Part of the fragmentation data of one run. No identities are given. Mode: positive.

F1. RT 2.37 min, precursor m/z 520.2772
133.0849 / 13%
153.0536 / 8%
185.0785 / 7%
195.1200 / 10%
215.0899 / 17%
229.1083 / 6%
259.1158 / 31%
271.1109 / 14%
273.1302 / 11%
303.1441 / 11%
304.1525 / 5%
347.1701 / 19%
365.1786 / 6%
391.1990 / 5%
409.2023 / 5%
471.2428 / 100%
472.2488 / 16%
503.2692 / 5%

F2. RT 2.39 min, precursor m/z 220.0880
106.0452 / 13%
127.0318 / 30%
132.0472 / 23%
133.0140 / 13%
145.0529 / 22%
151.1526 / 4%
152.0612 / 41%
154.0555 / 14%
167.0250 / 22%
167.0620 / 18%
168.0676 / 18%
176.0658 / 30%
176.9643 / 13%
185.1129 / 17%
193.0045 / 10%
198.0865 / 100%

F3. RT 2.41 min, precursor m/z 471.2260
89.0588 / 9%
109.0264 / 17%
129.0542 / 9%
133.0831 / 15%
153.0531 / 29%
175.0951 / 19%
177.1095 / 11%
193.1028 / 9%
195.1235 / 19%
215.0892 / 41%
216.0923 / 14%
220.0976 / 8%
241.1062 / 14%
259.1148 / 100%
261.1317 / 11%
303.1406 / 76%
347.1697 / 57%
348.1732 / 22%

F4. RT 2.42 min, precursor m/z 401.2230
101.0636 / 24%
107.0723 / 23%
133.0822 / 100%
133.1092 / 25%
134.1081 / 18%
145.0843 / 31%
171.1043 / 23%
177.1134 / 84%
189.1127 / 49%
193.0677 / 23%
212.1386 / 24%
233.1371 / 38%
239.1481 / 22%
271.1134 / 69%
295.1555 / 25%
299.0862 / 21%
357.2062 / 18%
368.0646 / 22%

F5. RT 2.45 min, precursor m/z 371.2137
89.0589 / 36%
90.0611 / 2%
107.0650 / 3%
131.0661 / 2%
133.0847 / 100%
133.1286 / 2%
134.1217 / 2%
175.0948 / 2%
177.1105 / 45%
195.1207 / 3%
215.0430 / 3%
221.1389 / 10%
239.1502 / 6%
265.1654 / 2%
283.1763 / 11%
284.1764 / 3%
327.2032 / 13%
353.2265 / 2%

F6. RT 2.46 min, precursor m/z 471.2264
109.0274 / 11%
125.0559 / 13%
133.0882 / 17%
153.0533 / 54%
154.0606 / 9%
171.0673 / 13%
185.0811 / 27%
195.1200 / 31%
197.0655 / 8%
215.0896 / 19%
241.1090 / 11%
259.1172 / 57%
261.1339 / 9%
303.1429 / 24%
321.1516 / 17%
432.9082 / 8%
468.2493 / 100%
469.2496 / 82%

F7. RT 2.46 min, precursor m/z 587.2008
110.0726 / 4%
189.0392 / 6%
207.0501 / 6%
229.0332 / 6%
233.0714 / 10%
269.0190 / 5%
285.0761 / 7%
299.0742 / 5%
333.0805 / 5%
365.1073 / 4%
479.1748 / 5%
497.1899 / 8%
527.2558 / 5%
541.2177 / 100%
542.2266 / 40%
543.2247 / 5%
557.8041 / 4%
585.2525 / 13%

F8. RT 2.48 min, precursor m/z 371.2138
87.0436 / 2%
89.0590 / 34%
90.0618 / 3%
131.0685 / 3%
133.0847 / 100%
134.0904 / 3%
135.0975 / 2%
177.1117 / 61%
178.1153 / 3%
195.1238 / 3%
221.1365 / 15%
222.1370 / 2%
239.1457 / 4%
283.1711 / 7%
283.2451 / 2%
309.1850 / 2%
327.2013 / 9%
355.2379 / 2%

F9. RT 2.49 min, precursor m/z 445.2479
89.0564 / 11%
101.0589 / 17%
133.0852 / 100%
145.0863 / 37%
163.0951 / 9%
177.1122 / 63%
178.1161 / 10%
189.1131 / 43%
195.1219 / 28%
207.1232 / 14%
233.1383 / 13%
239.1492 / 8%
251.1507 / 6%
283.1808 / 7%
295.1756 / 15%
339.2026 / 8%
357.2119 / 9%
401.2360 / 15%

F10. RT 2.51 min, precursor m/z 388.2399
83.1003 / 8%
89.0555 / 8%
133.0823 / 12%
133.1091 / 7%
134.1174 / 7%
136.0760 / 7%
177.1100 / 17%
190.0475 / 9%
195.0801 / 6%
218.1151 / 6%
221.1323 / 13%
224.1548 / 7%
261.0468 / 8%
284.1742 / 7%
293.1230 / 12%
371.2275 / 100%
372.2308 / 40%
385.7777 / 7%

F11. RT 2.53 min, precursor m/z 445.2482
87.0437 / 4%
89.0602 / 10%
101.0606 / 5%
133.0855 / 50%
145.0852 / 7%
177.1108 / 25%
189.1101 / 7%
215.1282 / 7%
239.1442 / 15%
247.1332 / 7%
261.1266 / 5%
265.1421 / 100%
266.1440 / 7%
283.1792 / 8%
293.1146 / 5%
295.1716 / 7%
312.0971 / 7%
401.2292 / 6%

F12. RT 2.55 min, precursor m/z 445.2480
102.0611 / 19%
112.0480 / 16%
133.0845 / 100%
145.0894 / 24%
171.0977 / 16%
177.1192 / 20%
181.0528 / 20%
203.1437 / 20%
219.1283 / 25%
239.1525 / 20%
245.0854 / 18%
247.1391 / 23%
248.1385 / 16%
249.1218 / 15%
250.0735 / 30%
265.1446 / 96%
312.0955 / 17%
401.2321 / 21%

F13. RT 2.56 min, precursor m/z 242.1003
80.0485 / 76%
99.0437 / 100%
123.1138 / 90%
127.0252 / 83%
140.0441 / 61%
167.0601 / 87%
184.0868 / 67%
190.9628 / 64%
196.1269 / 97%
211.0482 / 62%
215.0408 / 69%
220.0972 / 85%
224.1698 / 63%
225.1210 / 67%
227.0253 / 26%
238.0385 / 68%

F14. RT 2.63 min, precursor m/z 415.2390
147.0497 / 13%
187.0232 / 9%
189.0436 / 9%
193.0572 / 10%
207.0542 / 9%
214.0456 / 11%
218.0821 / 9%
231.0610 / 9%
268.1635 / 9%
277.0818 / 13%
293.1212 / 31%
312.0976 / 9%
315.1378 / 100%
326.1288 / 18%
334.1140 / 15%
360.0852 / 10%
391.1246 / 13%
413.1883 / 9%

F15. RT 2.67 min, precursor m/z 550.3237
87.0418 / 2%
89.0573 / 5%
101.0587 / 4%
133.0849 / 29%
145.0853 / 7%
145.1182 / 2%
177.1101 / 12%
189.1126 / 7%
195.1208 / 4%
215.1308 / 2%
221.1355 / 3%
239.1455 / 2%
315.1413 / 2%
481.2531 / 2%
533.3160 / 100%
533.4093 / 4%
534.3199 / 27%
535.3290 / 3%

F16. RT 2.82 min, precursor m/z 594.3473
89.0574 / 11%
133.0875 / 9%
177.1118 / 14%
207.0544 / 9%
217.0838 / 8%
277.0956 / 9%
303.1511 / 8%
321.1330 / 9%
360.1706 / 10%
371.2286 / 9%
381.1724 / 16%
431.1712 / 9%
472.3878 / 12%
525.2897 / 9%
577.3417 / 100%
578.3465 / 51%
579.3452 / 34%
591.3524 / 8%

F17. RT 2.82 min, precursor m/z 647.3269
87.0452 / 7%
153.0581 / 10%
215.0902 / 8%
241.1100 / 9%
259.1180 / 18%
285.1283 / 9%
303.1416 / 44%
347.1677 / 47%
348.1683 / 10%
359.1599 / 12%
378.1323 / 9%
391.1958 / 34%
392.1989 / 11%
435.2174 / 38%
436.2169 / 7%
523.2828 / 8%
644.3531 / 100%
645.3550 / 42%

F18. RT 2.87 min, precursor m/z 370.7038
89.0584 / 45%
109.0282 / 24%
125.0594 / 39%
133.0856 / 69%
151.0959 / 31%
153.0525 / 40%
173.0778 / 76%
195.1220 / 92%
217.1040 / 90%
239.1484 / 74%
251.1171 / 25%
261.1295 / 81%
283.1787 / 26%
285.1301 / 36%
303.1420 / 25%
305.1550 / 100%
347.1676 / 34%
349.1848 / 31%

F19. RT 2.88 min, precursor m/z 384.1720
109.0275 / 19%
133.0847 / 35%
153.0551 / 25%
173.0784 / 20%
177.1109 / 17%
195.1236 / 24%
217.1051 / 19%
239.1473 / 29%
241.1064 / 14%
277.0940 / 12%
283.1746 / 25%
285.1382 / 17%
303.1463 / 16%
305.1596 / 16%
347.1676 / 26%
349.1819 / 17%
381.6799 / 100%
382.1813 / 75%

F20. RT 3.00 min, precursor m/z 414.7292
89.0578 / 31%
133.0853 / 44%
153.0534 / 53%
173.0778 / 33%
195.1204 / 79%
217.1039 / 47%
239.1477 / 75%
261.1308 / 85%
283.1758 / 28%
285.1342 / 33%
303.1414 / 29%
305.1552 / 100%
306.1604 / 27%
327.1980 / 33%
347.1673 / 40%
349.1815 / 56%
391.1995 / 51%
393.2080 / 30%

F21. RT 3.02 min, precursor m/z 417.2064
89.0597 / 26%
109.0286 / 20%
133.0852 / 43%
151.0955 / 16%
153.0541 / 25%
173.0775 / 81%
195.1215 / 32%
217.1047 / 100%
239.1481 / 17%
241.1050 / 18%
261.1304 / 78%
262.1309 / 13%
285.1334 / 15%
303.1453 / 16%
305.1567 / 62%
349.1815 / 63%
391.1956 / 41%
393.2116 / 18%

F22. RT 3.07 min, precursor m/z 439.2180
89.0586 / 38%
109.0279 / 25%
133.0848 / 45%
153.0535 / 40%
173.0786 / 43%
195.1218 / 29%
217.1045 / 100%
239.1484 / 31%
261.1300 / 100%
285.1339 / 23%
305.1577 / 96%
306.1569 / 20%
347.1706 / 29%
349.1814 / 84%
391.1944 / 48%
393.2070 / 38%
435.2231 / 36%
436.2225 / 19%

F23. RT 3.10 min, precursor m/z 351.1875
89.0584 / 100%
131.0609 / 8%
133.0849 / 45%
134.0873 / 10%
163.1161 / 9%
166.0880 / 27%
175.0969 / 13%
177.1110 / 32%
222.9149 / 9%
239.1478 / 11%
255.1502 / 8%
264.1152 / 8%
265.1618 / 9%
269.0806 / 7%
283.1750 / 35%
310.0874 / 25%
327.2078 / 8%
349.1805 / 11%

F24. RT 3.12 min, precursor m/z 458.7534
89.0606 / 36%
133.0851 / 69%
151.0963 / 39%
153.0543 / 45%
173.0759 / 30%
177.1123 / 35%
195.1224 / 66%
217.1035 / 59%
239.1481 / 54%
241.1076 / 30%
261.1305 / 80%
305.1559 / 100%
327.2060 / 26%
347.1708 / 25%
349.1839 / 53%
391.1935 / 28%
393.2083 / 52%
435.2179 / 35%

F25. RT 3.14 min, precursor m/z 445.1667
134.0717 / 9%
181.0488 / 8%
182.0705 / 8%
193.0632 / 7%
207.1298 / 7%
233.0636 / 7%
264.9048 / 7%
277.0937 / 12%
285.1302 / 9%
301.1278 / 9%
305.1495 / 10%
314.6790 / 7%
327.1992 / 12%
379.1967 / 10%
381.2077 / 7%
393.2065 / 11%
442.7450 / 8%
443.2364 / 100%

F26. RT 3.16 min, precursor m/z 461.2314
109.0276 / 35%
110.0293 / 21%
133.0843 / 16%
153.0529 / 41%
173.0765 / 23%
195.1202 / 61%
217.1047 / 55%
239.1470 / 29%
241.1061 / 30%
261.1320 / 64%
305.1581 / 100%
349.1819 / 72%
373.1903 / 16%
391.1978 / 19%
393.2125 / 44%
435.2207 / 20%
437.2260 / 16%
457.2071 / 25%

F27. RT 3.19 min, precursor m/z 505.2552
109.0261 / 48%
133.0833 / 27%
153.0549 / 27%
177.1087 / 23%
195.1230 / 53%
217.1042 / 87%
261.1312 / 69%
283.1787 / 24%
305.1556 / 100%
306.1548 / 29%
349.1839 / 85%
373.1848 / 23%
393.2097 / 97%
435.2234 / 27%
437.2303 / 31%
479.2548 / 28%
482.2631 / 23%
501.2264 / 28%

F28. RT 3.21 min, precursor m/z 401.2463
89.0587 / 62%
133.0844 / 100%
144.0782 / 12%
166.0887 / 15%
177.1112 / 37%
188.1035 / 28%
210.1146 / 16%
221.1346 / 18%
232.1287 / 12%
233.0686 / 19%
254.1387 / 13%
277.0977 / 15%
283.1738 / 13%
381.1929 / 25%
384.2340 / 29%
384.7337 / 16%
395.2243 / 36%
395.7262 / 14%

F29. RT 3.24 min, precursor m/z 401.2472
89.0580 / 100%
133.0837 / 95%
144.0768 / 23%
199.1228 / 25%
215.8874 / 29%
224.0487 / 22%
236.0488 / 22%
251.0872 / 55%
252.0817 / 23%
261.1279 / 29%
283.1752 / 27%
301.0673 / 24%
323.0177 / 25%
324.1570 / 26%
328.2124 / 22%
381.1986 / 56%
384.2342 / 49%
395.2290 / 77%

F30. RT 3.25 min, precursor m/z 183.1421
100.0776 / 14%
123.0424 / 7%
141.9547 / 4%
156.1378 / 100%
157.1399 / 18%
159.9660 / 11%
160.9681 / 4%
162.0014 / 9%
165.0109 / 6%
177.9786 / 2%
178.0016 / 6%

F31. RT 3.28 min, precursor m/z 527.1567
153.0541 / 3%
155.0679 / 1%
181.0486 / 100%
182.0526 / 9%
183.0551 / 1%
185.0807 / 26%
186.0824 / 3%
199.0585 / 11%
200.0604 / 2%
261.1282 / 1%
283.0783 / 1%
285.1302 / 2%
305.1541 / 1%
325.0922 / 5%
326.0986 / 1%
343.1018 / 19%
344.1058 / 4%
393.2079 / 2%

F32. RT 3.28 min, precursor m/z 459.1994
89.0581 / 44%
129.0532 / 11%
152.0594 / 13%
189.0413 / 27%
196.0842 / 11%
233.0733 / 32%
251.0780 / 33%
277.0933 / 25%
392.1919 / 14%
414.2033 / 17%
425.2185 / 100%
425.7263 / 53%
426.7193 / 13%
428.2233 / 12%
436.2125 / 93%
436.7160 / 82%
437.2138 / 24%
457.2418 / 16%

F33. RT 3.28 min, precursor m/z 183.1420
88.9345 / 16%
110.0374 / 20%
123.0801 / 20%
125.9853 / 11%
132.9415 / 19%
141.9579 / 29%
143.9914 / 15%
156.1369 / 100%
157.1429 / 23%
159.9681 / 45%
160.9627 / 7%
162.0065 / 21%
177.9760 / 23%
179.1178 / 14%

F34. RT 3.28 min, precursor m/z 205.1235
166.0378 / 39%
170.9591 / 39%
178.1225 / 100%

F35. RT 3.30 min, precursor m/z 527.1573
153.0549 / 4%
155.0679 / 2%
181.0487 / 100%
182.0534 / 10%
183.0556 / 2%
185.0813 / 31%
186.0794 / 3%
199.0588 / 12%
249.0711 / 1%
261.1301 / 4%
275.0954 / 3%
283.1707 / 2%
305.1652 / 3%
325.0904 / 7%
343.1004 / 14%
349.1796 / 3%
393.2137 / 2%
428.9731 / 2%

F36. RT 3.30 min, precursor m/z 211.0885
95.1094 / 3%
105.0335 / 20%
105.0537 / 2%
106.0348 / 2%
148.9281 / 1%
149.0582 / 100%
150.0616 / 15%
176.1303 / 2%
199.0875 / 2%

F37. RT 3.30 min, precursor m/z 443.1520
89.0588 / 31%
90.0643 / 5%
124.0778 / 4%
133.0849 / 58%
177.1102 / 21%
221.1389 / 9%
233.0784 / 100%
234.0802 / 9%
240.1530 / 4%
262.1267 / 6%
265.1641 / 4%
283.1815 / 10%
309.1917 / 4%
428.2679 / 17%
428.7620 / 6%
436.7721 / 19%
437.2703 / 6%
437.7730 / 6%

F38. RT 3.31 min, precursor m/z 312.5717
121.0028 / 34%
127.0721 / 39%
137.0964 / 37%
181.0488 / 100%
183.0600 / 28%
189.0406 / 30%
204.0690 / 43%
215.0151 / 78%
234.0659 / 30%
237.0211 / 34%
239.1792 / 33%
269.9220 / 40%
275.0846 / 34%
278.0768 / 47%
280.0223 / 39%
284.0206 / 34%
295.0629 / 28%
301.0821 / 42%

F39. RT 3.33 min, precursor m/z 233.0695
171.0320 / 67%
213.9860 / 72%
216.9341 / 52%
223.0593 / 100%
231.2005 / 30%

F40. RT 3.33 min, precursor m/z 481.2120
151.0384 / 17%
189.0380 / 15%
199.0964 / 14%
207.0520 / 24%
233.0682 / 38%
240.1095 / 13%
251.0792 / 25%
277.0935 / 26%
348.1588 / 14%
414.2022 / 29%
425.2228 / 10%
436.2118 / 16%
436.7130 / 12%
447.2327 / 65%
447.7336 / 45%
450.2444 / 30%
458.2230 / 91%
458.7242 / 100%

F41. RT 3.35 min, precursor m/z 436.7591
89.0575 / 55%
107.0709 / 26%
133.0831 / 100%
155.1003 / 24%
169.0485 / 22%
177.1163 / 24%
188.1050 / 43%
197.0993 / 30%
243.0218 / 23%
263.1535 / 31%
265.1579 / 30%
283.1731 / 41%
289.9320 / 21%
298.1716 / 22%
327.1955 / 21%
414.0803 / 23%
424.1948 / 25%
428.2896 / 27%

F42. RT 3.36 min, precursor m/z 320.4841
89.0572 / 41%
152.0572 / 22%
161.0627 / 31%
183.0762 / 23%
189.0423 / 66%
196.0830 / 71%
207.0533 / 42%
218.0999 / 45%
227.0965 / 19%
233.0693 / 100%
240.1127 / 49%
241.1117 / 18%
251.0798 / 88%
262.1211 / 48%
271.1317 / 23%
277.0943 / 69%
278.0994 / 37%
284.1380 / 20%

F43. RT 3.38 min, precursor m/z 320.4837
146.0694 / 28%
161.0636 / 29%
184.9926 / 26%
189.0446 / 53%
190.0573 / 31%
196.0826 / 42%
207.0554 / 34%
218.0981 / 100%
221.1373 / 32%
233.0771 / 43%
233.7820 / 32%
251.0805 / 47%
262.1338 / 91%
271.1379 / 42%
277.0112 / 27%
277.0944 / 58%
284.1454 / 71%

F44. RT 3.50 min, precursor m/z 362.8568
89.0584 / 33%
133.0835 / 100%
143.0624 / 21%
152.0577 / 29%
174.0717 / 44%
175.0919 / 22%
177.1106 / 66%
196.0836 / 70%
207.0524 / 36%
218.0969 / 23%
219.1230 / 22%
233.0721 / 71%
262.1248 / 35%
265.1711 / 23%
277.0941 / 97%
283.1765 / 27%
284.1462 / 30%
357.1965 / 31%

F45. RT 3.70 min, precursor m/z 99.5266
80.9925 / 100%
97.0044 / 65%

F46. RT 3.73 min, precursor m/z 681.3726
89.0590 / 44%
133.0835 / 82%
177.1111 / 100%
179.0698 / 19%
221.1361 / 33%
239.1478 / 25%
339.7118 / 21%
431.7616 / 19%
437.2348 / 22%
441.7977 / 19%
451.8826 / 19%
456.1414 / 17%
462.8727 / 20%
494.3074 / 17%
502.1229 / 18%
550.3451 / 17%
573.3421 / 17%
636.1124 / 21%

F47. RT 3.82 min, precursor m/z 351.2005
102.1201 / 28%
145.0618 / 25%
157.0622 / 24%
203.0558 / 24%
221.1190 / 30%
226.8868 / 33%
235.0954 / 21%
245.1625 / 25%
256.1608 / 30%
264.1247 / 46%
278.8444 / 26%
284.8730 / 22%
293.0563 / 22%
327.0900 / 31%
331.2113 / 27%
333.2161 / 30%
336.1136 / 34%
349.1985 / 100%

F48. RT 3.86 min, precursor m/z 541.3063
89.0577 / 76%
102.0656 / 11%
107.0705 / 16%
133.0859 / 100%
166.0926 / 19%
177.1111 / 38%
179.1092 / 16%
215.1275 / 10%
221.1431 / 57%
243.1517 / 25%
244.1449 / 11%
273.1672 / 12%
294.3145 / 11%
329.8935 / 13%
383.8202 / 11%
393.1778 / 11%
479.0054 / 16%
525.2816 / 12%

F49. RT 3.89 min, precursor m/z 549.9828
89.0578 / 67%
89.0736 / 29%
133.0856 / 100%
134.0852 / 28%
166.0906 / 31%
177.1096 / 62%
183.0614 / 33%
188.1098 / 35%
199.1239 / 43%
221.1371 / 44%
263.0988 / 29%
267.1339 / 32%
382.2268 / 31%
388.8661 / 26%
407.0022 / 31%
512.2640 / 31%
519.6194 / 32%
524.7767 / 30%

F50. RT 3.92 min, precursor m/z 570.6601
102.0669 / 35%
125.0624 / 35%
133.0856 / 100%
151.0661 / 39%
177.1129 / 77%
184.0754 / 37%
189.1010 / 46%
265.1725 / 60%
283.0947 / 35%
313.8380 / 52%
388.2481 / 40%
404.9098 / 35%
419.8326 / 34%
428.1494 / 33%
455.2165 / 38%
510.2742 / 41%
535.0506 / 39%
568.5793 / 36%

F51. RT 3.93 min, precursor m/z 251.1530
107.0676 / 16%
150.1018 / 16%
216.9366 / 40%
226.9728 / 27%
227.9651 / 16%
229.0976 / 34%
233.1524 / 15%
234.9483 / 100%
235.1369 / 4%
248.1963 / 34%
249.1336 / 19%

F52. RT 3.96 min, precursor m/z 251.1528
83.0465 / 67%
95.0843 / 68%
100.9907 / 66%
127.0717 / 60%
165.1433 / 42%
171.0709 / 44%
181.1173 / 47%
182.0583 / 64%
185.0460 / 13%
200.9419 / 60%
211.9548 / 61%
215.0525 / 56%
220.0302 / 58%
233.1181 / 42%
234.9603 / 100%
239.1158 / 77%
240.9070 / 58%
245.1087 / 38%

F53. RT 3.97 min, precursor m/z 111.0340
88.0230 / 54%
90.5247 / 36%
92.0286 / 16%
97.0245 / 20%
97.5298 / 17%
98.5115 / 100%
99.5106 / 29%
99.5301 / 58%
100.2379 / 6%

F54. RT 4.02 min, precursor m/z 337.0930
115.0704 / 59%
135.0282 / 51%
140.1081 / 38%
184.9354 / 31%
203.8518 / 23%
248.0894 / 26%
257.0715 / 54%
271.1124 / 39%
273.1832 / 24%
280.9012 / 32%
293.1051 / 30%
303.2904 / 24%
318.9234 / 32%
319.2601 / 41%
320.9121 / 26%
335.0871 / 25%
335.1736 / 94%
335.2194 / 100%

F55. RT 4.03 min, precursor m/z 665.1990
117.0935 / 50%
202.1078 / 46%
213.1143 / 43%
221.1447 / 43%
239.1457 / 71%
310.1126 / 56%
326.1089 / 41%
382.4357 / 47%
399.3538 / 44%
409.0470 / 54%
440.1382 / 100%
455.1221 / 50%
525.6028 / 59%
569.1864 / 46%
572.6312 / 42%
642.2344 / 46%
649.5536 / 42%
663.3534 / 57%

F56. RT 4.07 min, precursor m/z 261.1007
137.0593 / 25%
193.0520 / 100%
196.9514 / 61%
199.9171 / 23%
219.0917 / 45%
223.0762 / 70%
235.0889 / 69%
243.0165 / 91%
243.1615 / 63%
245.0565 / 68%
245.0913 / 96%
252.0433 / 97%

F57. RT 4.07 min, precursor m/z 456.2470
103.0732 / 52%
178.0690 / 72%
202.1201 / 51%
208.0714 / 53%
244.8988 / 52%
254.2252 / 59%
260.1108 / 55%
261.1176 / 66%
294.8384 / 68%
348.8636 / 50%
367.4344 / 92%
389.0634 / 68%
417.2563 / 51%
421.0840 / 53%
421.8380 / 89%
453.2541 / 100%
453.7804 / 74%
454.2581 / 52%

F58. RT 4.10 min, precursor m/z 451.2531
95.0901 / 60%
103.0721 / 90%
131.0524 / 56%
133.0824 / 86%
161.1148 / 56%
197.0162 / 75%
202.1140 / 79%
231.1394 / 69%
247.0993 / 57%
252.0342 / 55%
262.8506 / 75%
270.1700 / 51%
282.0879 / 68%
309.1629 / 100%
381.7010 / 51%
407.2387 / 52%
430.1336 / 66%
449.0294 / 69%

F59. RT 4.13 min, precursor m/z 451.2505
89.0624 / 35%
103.0761 / 37%
133.0888 / 100%
174.0701 / 35%
251.1251 / 59%
274.1582 / 34%
283.1779 / 38%
297.0955 / 44%
305.1806 / 41%
309.1686 / 46%
336.1821 / 38%
350.2085 / 40%
367.8956 / 34%
370.0687 / 47%
378.8386 / 36%
394.3759 / 48%
448.2964 / 36%
449.2421 / 48%

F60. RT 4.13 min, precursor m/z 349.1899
127.0730 / 65%
163.0693 / 73%
222.9177 / 69%
239.0851 / 58%
253.1627 / 57%
275.8523 / 100%
293.1672 / 65%
298.9866 / 55%
304.9581 / 55%
309.9112 / 56%
316.1549 / 51%
319.1353 / 53%
320.8820 / 89%
321.8925 / 60%
333.2094 / 71%
335.1270 / 51%
347.2413 / 65%
347.3051 / 74%

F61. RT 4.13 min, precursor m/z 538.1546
89.0608 / 33%
90.0608 / 35%
101.0572 / 31%
117.0954 / 32%
133.0866 / 89%
159.0861 / 41%
177.1124 / 100%
218.0834 / 31%
232.1248 / 33%
236.1656 / 31%
320.1996 / 31%
356.1144 / 35%
425.2210 / 33%
431.0851 / 33%
485.2759 / 34%
507.9120 / 31%
515.1698 / 33%
536.3201 / 35%

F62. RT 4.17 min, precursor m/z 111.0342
79.0173 / 77%
92.9836 / 57%
97.0290 / 100%

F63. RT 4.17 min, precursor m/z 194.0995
91.0537 / 42%
93.0750 / 48%
95.0845 / 45%
99.0803 / 47%
140.9635 / 26%
156.9589 / 60%
158.9682 / 26%
160.1303 / 35%
167.0946 / 40%
174.9714 / 100%
175.9862 / 23%
176.9789 / 95%

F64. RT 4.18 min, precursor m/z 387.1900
103.0733 / 92%
129.0865 / 66%
219.0871 / 68%
236.1658 / 79%
245.1573 / 69%
251.1002 / 69%
261.0943 / 62%
263.2037 / 69%
267.0638 / 64%
276.1105 / 100%
281.1131 / 63%
306.9041 / 76%
323.8643 / 92%
325.2039 / 59%
344.8487 / 67%
370.8907 / 93%
385.1659 / 73%
385.2688 / 58%

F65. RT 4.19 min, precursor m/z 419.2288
103.0744 / 75%
117.0887 / 55%
147.0992 / 100%
147.1142 / 64%
149.0618 / 72%
160.0894 / 64%
161.1167 / 50%
181.0117 / 70%
191.0736 / 56%
204.9173 / 73%
240.8529 / 63%
269.9618 / 77%
320.1518 / 54%
351.8940 / 46%
360.2028 / 57%
387.4111 / 51%
403.2224 / 46%
417.2327 / 94%

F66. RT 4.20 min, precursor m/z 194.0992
93.0662 / 24%
158.9676 / 24%
174.9645 / 37%
174.9832 / 26%
176.9785 / 100%
177.9782 / 37%
192.1477 / 25%

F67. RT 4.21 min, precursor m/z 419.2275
143.1062 / 97%
147.1013 / 67%
158.0913 / 72%
165.1190 / 69%
187.0839 / 70%
205.1388 / 61%
235.1136 / 69%
239.1393 / 84%
244.7405 / 74%
253.1582 / 67%
330.1146 / 65%
356.7862 / 71%
360.8750 / 81%
398.9285 / 62%
407.2309 / 74%
416.7381 / 61%
417.2366 / 100%
417.2587 / 80%

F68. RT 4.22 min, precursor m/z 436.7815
101.0602 / 15%
103.0743 / 100%
117.0884 / 17%
133.0836 / 18%
133.1002 / 14%
143.0840 / 15%
147.0962 / 17%
159.0328 / 14%
161.1184 / 20%
191.1229 / 23%
205.1407 / 16%
208.0678 / 16%
209.1430 / 18%
265.1645 / 17%
337.2472 / 15%
418.2226 / 16%
434.2949 / 17%
435.2725 / 48%

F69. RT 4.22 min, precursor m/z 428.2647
103.0736 / 100%
107.1261 / 36%
117.0876 / 53%
121.1197 / 43%
123.0398 / 42%
147.0993 / 39%
161.1139 / 59%
177.1073 / 36%
197.0461 / 38%
205.1407 / 35%
264.1364 / 50%
264.8787 / 57%
279.1832 / 40%
286.0433 / 37%
297.1892 / 35%
383.8765 / 57%
387.2262 / 36%
426.2491 / 37%

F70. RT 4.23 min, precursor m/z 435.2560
89.0606 / 39%
103.0759 / 67%
117.0905 / 87%
147.1030 / 100%
161.1187 / 99%
169.1130 / 44%
177.0540 / 38%
189.0865 / 32%
191.1283 / 34%
222.1458 / 33%
224.1240 / 48%
239.0866 / 34%
253.1644 / 33%
293.1317 / 36%
317.1220 / 34%
335.1248 / 32%
370.2412 / 32%
417.8308 / 33%

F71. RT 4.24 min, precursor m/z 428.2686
85.0658 / 71%
89.0559 / 54%
103.0740 / 100%
117.0900 / 81%
125.0967 / 75%
147.1030 / 60%
161.1157 / 69%
173.0961 / 59%
189.0385 / 55%
242.1001 / 79%
269.0662 / 62%
282.9720 / 58%
293.2023 / 63%
316.8097 / 57%
378.1913 / 55%
408.1516 / 62%
426.7511 / 60%
428.2695 / 72%

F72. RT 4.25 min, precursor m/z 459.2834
103.0732 / 100%
147.1006 / 74%
161.1164 / 18%
173.0980 / 14%
177.1102 / 38%
180.1054 / 12%
191.1275 / 27%
195.1234 / 13%
242.1671 / 17%
253.1667 / 14%
259.1345 / 14%
265.0982 / 11%
323.2101 / 20%
329.1960 / 12%
329.8734 / 19%
355.2236 / 14%
407.1755 / 13%
434.8763 / 13%

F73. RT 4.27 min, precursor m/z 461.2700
89.0589 / 22%
103.0750 / 100%
117.0882 / 41%
133.0853 / 25%
147.0989 / 50%
151.0935 / 16%
161.1110 / 18%
175.1057 / 23%
177.1105 / 36%
189.0394 / 14%
223.1526 / 16%
235.1551 / 14%
239.1420 / 13%
273.0222 / 15%
287.1154 / 13%
331.2096 / 13%
387.8814 / 13%
459.2765 / 26%

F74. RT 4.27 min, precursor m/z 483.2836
89.0579 / 29%
103.0746 / 100%
117.0898 / 34%
133.0857 / 50%
147.1001 / 76%
148.1048 / 17%
151.0839 / 45%
177.1205 / 17%
188.0915 / 19%
193.1121 / 18%
213.1097 / 21%
363.1629 / 17%
363.2039 / 20%
419.2207 / 20%
428.8525 / 19%
447.2006 / 19%
465.2990 / 19%
483.2823 / 27%

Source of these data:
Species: Homo sapiens
Mass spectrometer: maXis
Study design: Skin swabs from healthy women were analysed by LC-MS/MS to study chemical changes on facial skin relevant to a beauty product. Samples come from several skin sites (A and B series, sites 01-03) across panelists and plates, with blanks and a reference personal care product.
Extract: ethanol-water 1:1
Material: facial skin swab
Method: C18 reverse phase, ESI positive, maXis
Clinical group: healthy
Project: Shiseido skin samples
Accession: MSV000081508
